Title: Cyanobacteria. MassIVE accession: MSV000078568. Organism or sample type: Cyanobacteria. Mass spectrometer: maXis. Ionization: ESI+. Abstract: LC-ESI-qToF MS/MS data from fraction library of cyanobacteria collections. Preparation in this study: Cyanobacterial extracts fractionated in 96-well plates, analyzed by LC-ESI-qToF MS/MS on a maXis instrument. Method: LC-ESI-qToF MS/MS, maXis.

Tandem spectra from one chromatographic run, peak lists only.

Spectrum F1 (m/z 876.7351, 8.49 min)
747.4432: 1020, 620.3812: 2040, 619.3732: 6157, 618.3676: 9999, 553.2606: 1221, 537.4626: 1221, 536.9092: 874, 516.2662: 947, 377.2019: 1001, 319.0419: 856, 295.0867: 984, 282.1667: 874, 268.1515: 1511, 250.1088: 947, 247.1132: 1075, 246.1036: 838, 210.1427: 874, 196.0446: 820

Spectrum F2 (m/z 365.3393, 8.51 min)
348.2220: 870, 347.2491: 1291, 333.7120: 767, 324.0371: 665, 322.1270: 754, 301.6723: 742, 294.1641: 677, 292.1934: 895, 291.1883: 2008, 264.1633: 1675, 263.1594: 9999, 251.1604: 933, 237.1427: 677, 235.1288: 908, 222.1648: 946, 139.1104: 677, 137.0549: 652, 136.9525: 652

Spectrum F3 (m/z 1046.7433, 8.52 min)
606.8887: 687, 564.2028: 734, 556.2616: 875, 555.2731: 1094, 554.2581: 2484, 553.2558: 9999, 552.3917: 672, 549.8549: 765, 518.2562: 1031, 517.2585: 656, 516.2620: 2734, 482.2713: 719, 481.2757: 641, 457.1941: 656, 446.3788: 797, 434.2688: 765, 398.2819: 1907, 158.9643: 656

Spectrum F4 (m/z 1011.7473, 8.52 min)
522.2615: 534, 520.2503: 1935, 519.3118: 634, 519.2624: 1576, 518.2570: 5864, 517.2616: 3645, 516.2601: 9999, 483.2816: 1551, 482.5076: 484, 482.2819: 4011, 481.2870: 3921, 480.2824: 8183, 444.3059: 667, 434.2543: 517, 401.2819: 584, 400.2781: 1643, 399.2860: 759, 398.2806: 3269

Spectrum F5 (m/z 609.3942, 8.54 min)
607.4011: 7728, 606.8976: 9999, 606.3846: 9684, 560.2244: 7317, 550.2476: 5668, 531.2330: 9169, 522.2523: 7420, 521.2544: 7728, 515.2598: 5461, 505.8777: 5772, 503.2502: 5564, 476.2158: 6906, 448.8804: 5461, 305.2294: 5153, 239.1596: 5872, 226.9510: 5772, 205.2018: 5976, 154.0134: 6594

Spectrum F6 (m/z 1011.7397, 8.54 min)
521.2637: 294, 520.2592: 1715, 519.2596: 1907, 518.2591: 6762, 517.2637: 3481, 516.2609: 9999, 484.2897: 846, 483.2829: 952, 482.2819: 3549, 481.2868: 2287, 480.2848: 8070, 444.3066: 533, 436.2500: 275, 434.2571: 415, 401.2836: 684, 400.2794: 1432, 399.2823: 1594, 398.2800: 5331

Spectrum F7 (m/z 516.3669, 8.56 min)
483.2852: 508, 482.2834: 2267, 481.2881: 2499, 480.2858: 9999, 436.2538: 183, 434.2571: 186, 401.2830: 399, 400.2784: 1589, 399.2853: 1338, 398.2819: 5053, 363.3062: 170, 362.3026: 632

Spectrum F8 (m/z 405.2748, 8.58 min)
372.2157: 752, 371.2131: 2375, 370.2194: 2851, 369.2157: 9999, 357.1969: 355, 355.2002: 1058, 347.2347: 489, 333.2400: 468, 318.2183: 284, 317.2002: 268, 316.2122: 339, 315.2086: 1994, 285.1784: 389, 283.1811: 661, 279.2293: 259, 255.1937: 435, 239.1425: 330, 185.1109: 284

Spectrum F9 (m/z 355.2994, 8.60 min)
330.8978: 5733, 325.2094: 9999, 309.2338: 5733, 295.2791: 5866, 288.9225: 5866, 286.1953: 5599, 283.1836: 5866, 273.0981: 7600, 262.2248: 5866, 261.2589: 7731, 251.0360: 7333, 191.9786: 6535, 165.1174: 6535, 139.1154: 7203, 139.0051: 7066, 137.0925: 7731, 125.0996: 6134, 110.1047: 6267

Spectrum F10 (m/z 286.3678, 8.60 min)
284.3282: 5796, 284.2944: 5940, 276.1122: 6375, 268.3082: 7388, 261.0885: 5940, 246.9414: 9275, 218.0214: 8111, 177.0073: 6375, 168.1046: 6953, 143.9757: 5651, 140.1241: 9999

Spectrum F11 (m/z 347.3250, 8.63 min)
345.3988: 6289, 345.2767: 5805, 345.2361: 5966, 345.1570: 6611, 345.1037: 7417, 320.3907: 6772, 315.1159: 7417, 310.2669: 8061, 308.2722: 6611, 284.1814: 5644, 280.1410: 9999, 262.9019: 5805, 243.8987: 6933, 235.1310: 6127, 234.9968: 5966, 191.9124: 7094, 123.1177: 6611

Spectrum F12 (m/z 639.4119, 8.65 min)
637.3094: 9772, 637.2596: 7036, 621.2692: 4754, 566.2463: 6740, 565.2463: 5580, 561.2470: 3631, 539.2513: 5951, 538.2563: 9999, 523.2347: 5242, 521.2509: 6777, 504.2467: 5091, 503.2415: 4117, 493.2564: 7187, 467.2639: 3483, 466.2357: 8089, 465.2231: 5542, 452.2152: 3408, 451.2110: 6027

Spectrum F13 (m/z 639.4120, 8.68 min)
637.2622: 7387, 621.2773: 3303, 566.2484: 4324, 565.2386: 8437, 561.2538: 4174, 547.2299: 3483, 540.2612: 3332, 538.2563: 9999, 537.2463: 4203, 526.2600: 3364, 523.2296: 2913, 522.2569: 3213, 503.2400: 3873, 493.2640: 3604, 466.2352: 3754, 465.2260: 3213, 451.2126: 6575, 407.2233: 3694

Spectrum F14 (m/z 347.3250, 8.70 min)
345.1681: 8200, 329.0900: 7599, 325.2039: 7996, 318.1219: 8597, 317.1254: 9999, 294.9807: 8597, 293.7448: 6997, 285.2701: 9000, 282.8987: 9596, 278.8899: 7599, 274.2238: 7400, 265.1813: 7797, 259.1177: 9398, 257.2440: 8200, 246.1631: 7797, 240.1032: 9398, 110.8911: 9398

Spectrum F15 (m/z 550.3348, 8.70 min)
548.3821: 817, 547.8603: 1030, 518.2462: 1190, 517.2413: 1136, 516.2407: 4209, 515.2487: 2380, 514.2434: 5844, 478.2607: 2025, 468.2166: 870, 435.2422: 1332, 434.2352: 5771, 433.2450: 3037, 432.2398: 9999, 398.2592: 1900, 397.2711: 1367, 396.2646: 8134, 352.1399: 1030, 119.0905: 835

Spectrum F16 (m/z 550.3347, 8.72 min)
547.3492: 352, 518.2411: 458, 517.2459: 1033, 516.2471: 6337, 515.2482: 2605, 514.2465: 9999, 478.2627: 783, 468.2181: 490, 436.2381: 575, 435.2417: 724, 434.2383: 4060, 433.2494: 2210, 432.2413: 7367, 422.6873: 394, 399.2710: 501, 398.2602: 1487, 397.2698: 1471, 396.2653: 4506

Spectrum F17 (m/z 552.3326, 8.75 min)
550.2206: 6244, 549.2428: 576, 518.3384: 622, 518.2396: 2002, 517.2449: 2130, 516.2422: 5942, 515.2480: 4013, 514.2450: 9999, 512.9509: 548, 504.7766: 630, 436.2278: 1472, 435.2357: 1828, 434.2380: 4606, 433.2401: 1727, 432.2407: 6396, 398.2618: 1837, 397.2704: 1234, 396.2643: 2431

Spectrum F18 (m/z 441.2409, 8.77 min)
439.1515: 1355, 407.1675: 1037, 406.1768: 1401, 405.1717: 5644, 404.1784: 2683, 403.1766: 9999, 391.1628: 674, 383.1924: 568, 381.1928: 714, 373.2670: 1725, 369.1996: 892, 368.2047: 714, 367.2020: 2023, 354.1905: 555, 353.1826: 502, 351.1652: 1533, 349.1648: 1124, 317.1404: 945

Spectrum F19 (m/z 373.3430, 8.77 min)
371.1561: 9999, 361.0905: 4494, 356.1538: 5170, 344.2303: 4833, 314.3420: 4382, 312.2498: 6181, 298.9100: 4946, 294.2425: 4382, 271.0623: 6405, 252.9908: 3933, 172.8511: 5170, 164.9687: 4609, 136.9291: 5844, 133.0886: 4157

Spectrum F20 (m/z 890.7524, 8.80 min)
706.9316: 1078, 634.3852: 1055, 633.3898: 3852, 632.3881: 9999, 618.3719: 1169, 612.3014: 1124, 598.1848: 1169, 533.2035: 1376, 514.2502: 986, 513.9028: 1238, 473.3203: 986, 460.9210: 963, 395.2505: 1330, 392.2017: 1032, 336.9227: 1284, 288.9281: 1147, 232.1105: 1078, 212.9588: 1238

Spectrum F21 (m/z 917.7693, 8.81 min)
915.5903: 9149, 699.2437: 3769, 639.2848: 5078, 638.2926: 3691, 637.2917: 4615, 607.2469: 4463, 592.2563: 9306, 591.2606: 4463, 580.2651: 3844, 579.3060: 3616, 579.2581: 9999, 577.2805: 5693, 566.9578: 3462, 566.2497: 4000, 565.2460: 5768, 552.2867: 3769, 373.2672: 4921, 304.8817: 4153

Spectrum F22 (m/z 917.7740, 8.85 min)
915.5912: 3794, 757.7170: 3654, 667.2532: 3654, 643.2173: 5449, 606.2505: 3518, 605.2922: 3310, 592.2666: 5239, 591.2603: 9999, 578.0853: 3654, 577.2801: 5034, 565.2455: 4482, 564.2554: 3518, 559.2303: 3310, 549.8368: 3379, 532.2496: 3242, 531.2340: 4550, 362.9273: 3379, 224.1518: 3654

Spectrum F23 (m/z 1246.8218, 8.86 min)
1072.3376: 194, 768.2156: 208, 629.3000: 208, 626.3717: 218, 626.3035: 199, 625.6163: 237, 625.2914: 1510, 624.2878: 3691, 624.1140: 256, 623.6965: 199, 623.4332: 222, 623.2856: 9999, 623.1785: 218, 605.2756: 478, 537.7670: 227, 537.2871: 232, 460.7415: 256, 393.2141: 204

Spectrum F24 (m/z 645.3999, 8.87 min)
627.2562: 3238, 607.4195: 961, 601.2798: 1695, 582.2153: 2363, 581.2119: 3617, 573.2379: 1111, 572.2336: 1252, 556.2363: 1371, 555.2310: 2192, 554.2248: 885, 539.2245: 1598, 538.2265: 6165, 537.2234: 9999, 533.2558: 1458, 511.2502: 853, 499.2067: 885, 483.2669: 950, 447.2523: 1177

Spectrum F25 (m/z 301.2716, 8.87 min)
299.1763: 2635, 295.1855: 2098, 276.2682: 1951, 275.2592: 1951, 271.1182: 2488, 260.2622: 2048, 259.2516: 7417, 258.2467: 9999, 257.2424: 5902, 246.0754: 2488, 235.2069: 1805, 203.1796: 2682, 196.1140: 2196, 186.1855: 2341, 179.1793: 2147, 128.9501: 2341, 109.1045: 1805, 103.0730: 1951

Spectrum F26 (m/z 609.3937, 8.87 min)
591.2565: 2114, 559.2499: 2348, 552.2748: 1711, 551.2535: 4864, 550.2501: 9999, 535.2326: 3220, 523.2191: 1811, 521.2148: 2416, 478.2439: 2985, 477.2184: 1879, 476.2163: 2114, 474.2468: 1778, 463.2080: 2213, 435.2141: 2617, 201.9872: 1945, 187.0064: 2213, 127.1060: 1744, 108.0801: 1845

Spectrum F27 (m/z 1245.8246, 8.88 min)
877.5626: 743, 740.4134: 743, 698.3751: 743, 650.3137: 797, 645.2590: 797, 634.3765: 743, 626.2928: 1160, 624.2883: 3352, 623.3687: 724, 623.2855: 9999, 606.2803: 1069, 605.2717: 1902, 559.2224: 942, 548.2603: 1177, 402.6974: 851, 381.2044: 707, 294.1641: 707, 245.1180: 743

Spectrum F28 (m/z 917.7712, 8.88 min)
915.5869: 4854, 667.2446: 8781, 645.2625: 5375, 641.6044: 3120, 639.2740: 5664, 638.2925: 4335, 593.2133: 4160, 592.2507: 5952, 591.2612: 5664, 580.2673: 5259, 579.2591: 4507, 577.2765: 4335, 567.2558: 3120, 565.2347: 4391, 559.2109: 3755, 549.2485: 3237, 537.2252: 9999, 531.2411: 5375

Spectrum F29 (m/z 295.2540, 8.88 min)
293.2410: 566, 275.2563: 1269, 267.1744: 438, 257.2449: 9999, 239.2346: 4035, 239.0096: 456, 227.2008: 429, 221.2196: 721, 199.1689: 447, 192.9554: 429, 187.1703: 493, 160.1304: 456, 150.0286: 429, 145.1238: 493, 137.1339: 648, 125.0949: 566, 117.0854: 530, 109.1003: 795

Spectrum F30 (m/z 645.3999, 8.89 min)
643.3806: 991, 628.2539: 1443, 627.2605: 1042, 625.4365: 1254, 607.4143: 878, 602.4246: 941, 601.2719: 1004, 581.2100: 2484, 566.3906: 1142, 555.2371: 2671, 554.2292: 1769, 538.2258: 5017, 537.2256: 9999, 533.2474: 1505, 511.2426: 1129, 483.2542: 866, 469.2341: 1393, 301.2101: 966

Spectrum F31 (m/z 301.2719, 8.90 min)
295.1963: 503, 282.1326: 439, 276.2581: 792, 275.2461: 503, 259.2513: 1306, 258.2491: 9999, 257.2458: 3019, 254.9481: 482, 245.1060: 439, 242.7223: 492, 241.2404: 492, 241.0016: 492, 240.2367: 1594, 222.2291: 482, 187.1456: 428, 160.1491: 417, 145.1313: 471, 103.0752: 417

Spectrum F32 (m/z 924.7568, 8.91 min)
923.0139: 1461, 922.0079: 9999, 678.9660: 974, 668.2524: 1363, 667.2545: 2517, 645.2669: 1899, 615.2377: 942, 614.2473: 1120, 613.2410: 3247, 603.1976: 1704, 559.2026: 2046, 538.2277: 5517, 537.2244: 7060, 529.2184: 828, 497.3919: 844, 385.1785: 876, 301.2109: 1201, 301.1789: 990

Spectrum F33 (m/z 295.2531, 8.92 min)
293.1689: 709, 285.2233: 951, 277.0819: 692, 275.2650: 1159, 265.2497: 744, 257.2451: 9999, 255.0912: 831, 251.1968: 865, 239.2360: 3322, 226.9484: 1159, 215.0917: 692, 201.1844: 1609, 195.1680: 709, 167.1437: 727, 160.1329: 1435, 113.0030: 813, 109.0985: 934, 95.0847: 831

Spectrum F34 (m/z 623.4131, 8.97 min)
606.2777: 3753, 605.2718: 9825, 559.2321: 5499, 552.2570: 2967, 551.2576: 9999, 550.2554: 3231, 549.2556: 2662, 532.2493: 3013, 531.2399: 5632, 515.2390: 4017, 504.2471: 3842, 503.2372: 5018, 499.9249: 2706, 489.2184: 2967, 485.2301: 3100, 477.2162: 2837, 475.2160: 4802, 210.0967: 2488

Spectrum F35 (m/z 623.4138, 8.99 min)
605.2689: 4199, 591.8598: 4065, 560.2327: 4332, 559.2313: 6796, 552.2612: 5263, 551.2615: 6998, 550.2607: 9999, 532.2433: 4199, 531.2364: 9863, 521.5776: 4065, 521.2523: 4065, 515.2493: 4264, 502.2277: 4798, 494.2679: 3867, 478.2338: 5931, 477.2263: 4931, 262.2502: 3600, 229.1127: 3733

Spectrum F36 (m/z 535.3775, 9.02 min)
533.2560: 9999, 511.2356: 3792, 508.2840: 4119, 507.2715: 5558, 507.1358: 3727, 497.2183: 3529, 492.2520: 3595, 467.7819: 3529, 463.2798: 3399, 461.2286: 4249, 447.2247: 3138, 438.2059: 3595, 435.2431: 3399, 434.2092: 3923, 394.2170: 3007, 319.2231: 3399, 207.0444: 3529, 145.1024: 3073

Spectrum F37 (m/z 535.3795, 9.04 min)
533.2498: 1432, 529.6756: 1583, 509.2737: 1708, 508.2722: 3393, 507.2748: 8891, 506.2363: 2336, 491.1312: 1432, 463.2917: 3417, 448.2659: 2236, 448.2195: 2864, 447.2150: 9999, 436.2513: 2261, 435.2517: 6756, 433.1987: 1683, 420.2343: 1834, 329.2487: 1507, 226.9597: 1583, 105.0747: 1457

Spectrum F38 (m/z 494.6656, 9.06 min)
479.3398: 6103, 462.2487: 5712, 458.2120: 4673, 446.2069: 5195, 435.2532: 5063, 434.2491: 5712, 431.1487: 5195, 413.7908: 5322, 386.2450: 6103, 362.2989: 4025, 359.8857: 5844, 356.8983: 4804, 288.9217: 9999, 240.2728: 6621, 226.9474: 8959, 188.8097: 5971, 162.1161: 6493, 158.9606: 4673

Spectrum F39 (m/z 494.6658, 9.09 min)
492.5833: 3274, 457.2839: 2787, 438.2393: 2666, 424.8212: 3334, 394.9761: 2787, 379.3576: 3030, 377.2404: 2909, 373.7083: 2727, 358.2869: 2969, 318.7824: 2969, 311.8390: 2545, 308.0868: 2909, 288.9184: 3576, 242.2773: 3274, 226.9519: 9999, 221.7480: 2787, 221.0907: 4121, 97.1012: 3455

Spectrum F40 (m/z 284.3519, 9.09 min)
280.7639: 9289, 251.1681: 9999, 241.1435: 8573, 240.0107: 7322, 233.1182: 7856, 213.1825: 7505, 209.1831: 8931, 189.1681: 9465, 173.1681: 6609, 143.1815: 6609, 135.1167: 6788, 111.1322: 8573, 109.1025: 9107, 88.0756: 6609

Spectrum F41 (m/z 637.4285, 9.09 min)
635.4076: 3836, 591.2715: 4663, 559.2313: 4456, 550.2508: 4818, 549.4077: 2747, 549.2552: 9999, 532.2941: 2539, 531.2376: 3317, 521.2548: 3368, 517.2737: 2798, 497.7466: 2539, 487.2538: 3576, 486.1945: 3317, 430.9162: 4663, 384.2647: 2590, 362.9254: 3368, 345.1803: 2435, 311.2980: 2643

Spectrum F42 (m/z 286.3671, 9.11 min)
284.3361: 731, 284.2922: 9999, 284.1487: 1044, 270.1463: 1332, 259.0377: 1096, 249.1351: 940, 220.9378: 1227, 220.0948: 966, 215.1951: 992, 187.7994: 966, 184.8928: 1410, 152.9483: 914, 149.9533: 1254, 111.0819: 1227, 105.0707: 1148, 47.0461: 1332

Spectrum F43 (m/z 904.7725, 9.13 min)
902.5850: 713, 901.5834: 586, 624.2849: 211, 620.3739: 668, 619.3752: 3376, 618.3726: 9999, 592.2582: 320, 591.2539: 646, 574.3822: 199, 563.2623: 315, 531.2351: 248, 505.2863: 286, 395.2444: 248, 379.1907: 196, 378.1867: 343, 362.9317: 290, 246.1115: 477, 226.9485: 246

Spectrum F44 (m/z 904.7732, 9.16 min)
902.5908: 804, 901.5858: 638, 624.2885: 402, 623.2830: 451, 621.3792: 319, 620.3773: 655, 619.3735: 3027, 618.3724: 9999, 600.3589: 305, 591.2570: 447, 563.2635: 593, 505.2828: 343, 482.2968: 340, 395.2432: 475, 378.1862: 724, 220.1268: 281, 202.1174: 288, 154.0815: 323

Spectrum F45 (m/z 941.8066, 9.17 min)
938.5687: 751, 871.4894: 867, 485.2986: 2251, 484.2976: 4841, 483.3028: 1808, 482.3004: 9999, 448.3204: 1205, 447.3272: 2505, 446.3245: 4787, 403.2998: 1554, 402.2936: 1976, 401.2969: 1321, 400.2960: 2717, 365.3246: 708, 364.3222: 1681, 313.2636: 909, 257.1672: 708, 177.0600: 624

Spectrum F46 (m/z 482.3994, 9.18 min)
480.5504: 548, 449.3463: 218, 448.3276: 466, 447.3263: 2640, 446.3241: 9999, 446.0134: 142, 443.2724: 213, 404.2913: 175, 403.3033: 519, 402.2933: 1964, 401.3017: 1440, 400.2959: 4767, 366.3205: 248, 365.3226: 1971, 364.3204: 6143, 361.8589: 170, 338.9236: 160, 239.1481: 157

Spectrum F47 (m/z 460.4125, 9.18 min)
458.2971: 1116, 430.2886: 1605, 429.2955: 2737, 428.2901: 4189, 424.3372: 1147, 402.2935: 3501, 401.3000: 2661, 400.2959: 9999, 393.3186: 1575, 392.3161: 5029, 365.3766: 856, 365.3216: 1987, 364.3201: 7612, 335.6599: 917, 162.1099: 1315, 143.0958: 810, 114.0290: 917, 99.9872: 871

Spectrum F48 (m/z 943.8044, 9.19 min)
871.5068: 1337, 731.3771: 1014, 485.3013: 1659, 484.2963: 4846, 483.3056: 5200, 482.2989: 9999, 450.8553: 950, 447.3222: 1916, 446.3229: 6489, 402.3343: 757, 402.2939: 1256, 401.3689: 886, 400.2933: 2529, 365.3224: 2383, 364.3202: 4089, 288.9229: 950, 226.9506: 1321, 180.1316: 757

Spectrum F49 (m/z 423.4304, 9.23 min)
421.2252: 4015, 420.3984: 3257, 385.1424: 4015, 384.2876: 3257, 357.1535: 3182, 356.3191: 3257, 313.2352: 4015, 313.2029: 3561, 289.9301: 3788, 288.9186: 9999, 272.1052: 4396, 257.2148: 3182, 237.0384: 3257, 235.2098: 3484, 213.1212: 3182, 193.0272: 3788, 187.0009: 3788, 175.1453: 3484

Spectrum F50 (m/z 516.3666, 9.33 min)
514.3542: 745, 485.2660: 764, 480.2893: 1450, 475.2403: 862, 437.2675: 2176, 436.2560: 6489, 435.2589: 4508, 434.3462: 745, 434.2575: 9999, 420.2849: 1000, 400.2799: 3136, 399.2825: 2391, 398.2809: 9903, 362.3022: 862, 205.1219: 980, 190.0504: 764, 184.8846: 1686, 144.1031: 1117

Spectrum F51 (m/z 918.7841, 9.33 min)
916.6029: 5470, 915.6087: 7069, 640.2781: 5965, 639.2802: 8232, 638.3079: 3921, 637.2950: 4529, 633.4554: 4142, 633.3987: 6464, 632.3875: 7238, 613.2402: 3976, 592.2664: 4253, 591.2613: 9999, 580.2617: 9226, 579.2585: 4584, 577.2789: 5691, 565.2448: 6575, 551.2658: 3700, 532.2517: 4197

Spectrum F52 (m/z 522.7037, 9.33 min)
520.5800: 9999, 520.2519: 8710, 509.3882: 5426, 483.2954: 5426, 482.2790: 5426, 461.1604: 5999, 439.2543: 9709, 438.2601: 9136, 437.2568: 8137, 401.2730: 5426, 400.2781: 8855, 399.2954: 6285, 398.2695: 6139, 387.8895: 5281, 320.8709: 9277, 270.3166: 6139, 184.8819: 5567, 135.0034: 5999

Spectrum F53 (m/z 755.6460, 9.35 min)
720.9526: 3136, 719.1637: 3076, 640.4139: 3136, 611.3783: 3491, 597.3531: 4732, 593.7007: 3196, 583.3440: 3669, 551.8496: 3371, 541.2977: 9938, 485.2275: 7160, 470.2753: 4791, 414.2239: 5205, 413.2073: 9999, 373.1100: 4437, 362.9314: 4732, 315.0981: 3313, 226.9498: 6865, 157.0484: 3136

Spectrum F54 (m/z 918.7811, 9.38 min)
916.6086: 6311, 915.6042: 5385, 639.2764: 4760, 634.3906: 2435, 633.3882: 3099, 632.3885: 9999, 613.2304: 2325, 607.2534: 2104, 591.2648: 5792, 580.2540: 4943, 579.2607: 8744, 552.2656: 2066, 537.2245: 2398, 401.8868: 2104, 392.2159: 2693, 294.2082: 2140, 227.9511: 2842, 226.9532: 7119

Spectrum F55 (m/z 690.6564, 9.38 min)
672.4910: 1119, 516.4847: 1174, 515.4812: 2092, 514.4783: 9999, 498.4893: 917, 497.4740: 1999, 496.4684: 3120, 478.4523: 1963, 363.1466: 936, 298.1328: 1027, 270.2764: 3247, 252.9115: 862, 252.2644: 2734, 244.2290: 1431, 240.2672: 917, 220.9295: 936, 199.0929: 954, 50.9893: 954

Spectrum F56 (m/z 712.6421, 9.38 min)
697.4807: 3744, 696.3302: 2118, 670.9557: 2413, 619.6566: 2315, 576.8791: 2265, 569.3426: 2857, 537.4614: 4236, 536.4643: 9999, 533.2531: 2562, 505.2098: 2216, 487.3231: 2216, 376.8340: 2118, 362.9115: 2069, 285.2381: 3251, 252.2095: 2265, 251.2023: 2167, 229.2208: 2413, 128.0454: 2758

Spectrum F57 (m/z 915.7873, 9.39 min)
845.5168: 1378, 844.5338: 1200, 640.2797: 1466, 639.2811: 2622, 633.3956: 6157, 632.3871: 9999, 592.2678: 2044, 591.2601: 6376, 591.0070: 1200, 581.2703: 1267, 580.2610: 1267, 579.2548: 1733, 577.2742: 2245, 549.1174: 1267, 430.9191: 1578, 377.2011: 1644, 246.1501: 1444, 226.9509: 1289

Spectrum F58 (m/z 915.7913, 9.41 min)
639.2818: 998, 637.3111: 650, 634.4020: 914, 633.3873: 3515, 632.3845: 9999, 607.2559: 574, 592.2769: 514, 591.2552: 1149, 579.2626: 1179, 578.2949: 726, 577.2829: 726, 552.2830: 537, 519.3180: 710, 503.2418: 574, 392.1997: 900, 278.1315: 559, 260.1192: 846, 226.9522: 590

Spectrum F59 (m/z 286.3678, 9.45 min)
284.2919: 9999, 284.2350: 1923, 239.2122: 1875, 238.0902: 1923, 221.1138: 1970, 220.9396: 3317, 215.0542: 2644, 213.9264: 1827, 207.1355: 2500, 191.1818: 2163, 155.1039: 2163, 144.1089: 2260, 135.0470: 1730, 111.1151: 2260, 107.0500: 2547, 97.1058: 2115, 48.0255: 2500

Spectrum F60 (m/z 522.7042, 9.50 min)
507.4934: 5695, 482.3139: 5231, 482.2834: 7207, 481.2798: 5695, 456.8396: 4536, 410.7474: 5115, 399.7990: 4652, 377.2280: 5347, 362.6612: 4417, 323.2312: 6280, 320.8621: 7091, 306.8961: 5000, 282.1655: 5347, 271.2423: 4884, 270.3137: 9999, 252.8672: 4768, 231.1923: 5463, 118.0587: 4536

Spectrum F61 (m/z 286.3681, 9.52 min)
284.3248: 9999, 284.2935: 4368, 268.2935: 4175, 243.9166: 4563, 233.7348: 4563, 220.9347: 3593, 207.1270: 4856, 160.1178: 5241, 157.1977: 3785

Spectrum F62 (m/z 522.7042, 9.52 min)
520.5635: 6728, 489.3018: 9091, 482.3453: 7999, 480.2622: 9999, 479.1515: 7091, 476.7848: 7999, 467.0496: 6366, 457.8491: 7640, 454.8309: 7091, 389.8585: 6545, 320.8604: 8182, 270.3127: 6366, 262.9139: 8732

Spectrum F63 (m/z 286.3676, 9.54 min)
284.3393: 1620, 284.2873: 9999, 284.2014: 2458, 265.2681: 2179, 245.1082: 2234, 232.1190: 2570, 230.2491: 2290, 220.9328: 4359, 219.2034: 1955, 193.9709: 2458, 181.0886: 2346, 150.1308: 2067, 135.1141: 2402, 101.0024: 1955, 79.0860: 2234

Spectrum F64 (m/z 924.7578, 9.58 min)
923.0974: 1077, 923.0186: 4065, 922.0104: 9999, 921.6099: 1219, 920.6237: 1057, 900.7740: 1036, 844.7842: 1138, 649.3285: 1016, 647.2686: 1443, 645.2666: 1057, 635.3911: 2032, 634.3962: 1362, 634.3354: 996, 613.2454: 1565, 538.2358: 1586, 537.2219: 1769, 450.8289: 1057, 256.9624: 1097

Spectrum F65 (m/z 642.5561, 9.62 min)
640.4683: 5181, 640.3969: 6384, 631.4227: 4818, 603.1860: 4577, 499.3616: 6747, 483.4374: 4577, 450.8323: 5780, 437.1881: 4697, 421.2401: 5659, 419.2635: 5543, 415.0691: 4577, 347.2745: 5181, 320.8735: 4697, 269.1123: 4939, 238.7380: 5780, 226.9516: 9999, 216.9197: 6143, 177.0937: 5302

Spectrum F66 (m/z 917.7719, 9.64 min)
915.5979: 8349, 799.5618: 2234, 781.5076: 4882, 640.2854: 2500, 639.2778: 7527, 633.3892: 3853, 632.3842: 9350, 607.2530: 3000, 593.2628: 2294, 591.2598: 5528, 580.2675: 4734, 579.2617: 9999, 577.2778: 4088, 565.2507: 3118, 532.2373: 2441, 521.2523: 2705, 503.2389: 2382, 226.9492: 5411

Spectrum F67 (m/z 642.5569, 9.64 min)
640.6288: 6920, 640.4119: 9739, 639.3876: 9999, 627.2164: 9999, 626.2450: 6664, 625.2264: 5765, 569.6918: 6024, 540.2494: 6405, 509.1291: 6405, 458.8401: 6790, 446.3347: 6150, 433.2313: 8329, 432.2295: 6790, 420.2089: 6024, 360.3179: 5895, 265.1862: 6920, 252.9137: 5765, 226.9599: 6405

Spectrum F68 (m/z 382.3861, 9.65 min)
343.1257: 9608, 313.2011: 8231, 286.3011: 7057, 239.8644: 7644, 232.1273: 9999, 158.9585: 7644, 107.9741: 7644

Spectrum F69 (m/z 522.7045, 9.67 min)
520.5864: 6554, 483.2095: 3890, 473.0277: 3890, 464.5185: 4666, 461.1578: 5111, 388.8559: 9999, 347.8307: 4332, 271.3213: 6223, 270.3164: 4112, 255.2230: 5333, 235.1265: 4221, 226.9569: 4443, 172.0899: 4555, 157.1024: 6554, 111.0414: 4777

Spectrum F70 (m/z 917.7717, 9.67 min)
915.5913: 4967, 782.5103: 2798, 781.5178: 5000, 641.2933: 2546, 640.2777: 2421, 639.2768: 9527, 633.3898: 3676, 632.3877: 9999, 613.2338: 2609, 592.2651: 3143, 591.2561: 5940, 580.2704: 2484, 579.2632: 7353, 566.2479: 2641, 565.2411: 5597, 559.2302: 3269, 392.2065: 2798, 242.9223: 2451

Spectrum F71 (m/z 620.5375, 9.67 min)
618.9490: 3762, 618.5106: 4221, 618.4405: 6423, 617.9366: 9999, 617.8823: 4313, 609.9255: 4680, 576.1508: 6423, 534.3316: 3946, 362.9330: 4496, 314.9621: 4038, 313.2691: 3762, 284.2778: 4038, 264.1205: 4129, 263.1248: 3946, 261.1286: 4863, 210.1530: 3762, 209.0812: 3671, 193.1149: 3854

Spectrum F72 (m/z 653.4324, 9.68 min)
635.2776: 4931, 620.9114: 4421, 620.4106: 4376, 593.2665: 3593, 575.2599: 5115, 566.2872: 8614, 565.2900: 5205, 552.2693: 6955, 551.2607: 9210, 550.2931: 6817, 549.2822: 9999, 521.2853: 4974, 504.2410: 5664, 503.2435: 6359, 465.2262: 5343, 451.2116: 4238, 422.2439: 3685, 407.2072: 4007

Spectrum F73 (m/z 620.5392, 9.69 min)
618.9328: 5050, 618.4747: 6138, 618.4312: 9999, 617.9323: 5247, 609.4094: 4455, 605.4269: 5444, 604.3502: 5941, 576.2711: 4355, 492.2635: 4652, 472.9073: 4555, 418.9787: 6733, 352.8969: 5247, 352.1646: 6038, 306.9514: 4752, 263.1555: 4849, 263.1198: 7227, 248.1581: 4355, 172.9789: 4752

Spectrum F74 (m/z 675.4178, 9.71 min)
673.5037: 1643, 673.4489: 1459, 631.2820: 1366, 617.2641: 1504, 599.2577: 2500, 572.2648: 2801, 571.2654: 4284, 551.2899: 3681, 550.2828: 5856, 549.2829: 9999, 547.8072: 1203, 544.2764: 1829, 514.2125: 1203, 477.2624: 1227, 474.1634: 1412, 454.2195: 1203, 226.9467: 2362, 158.9650: 1203
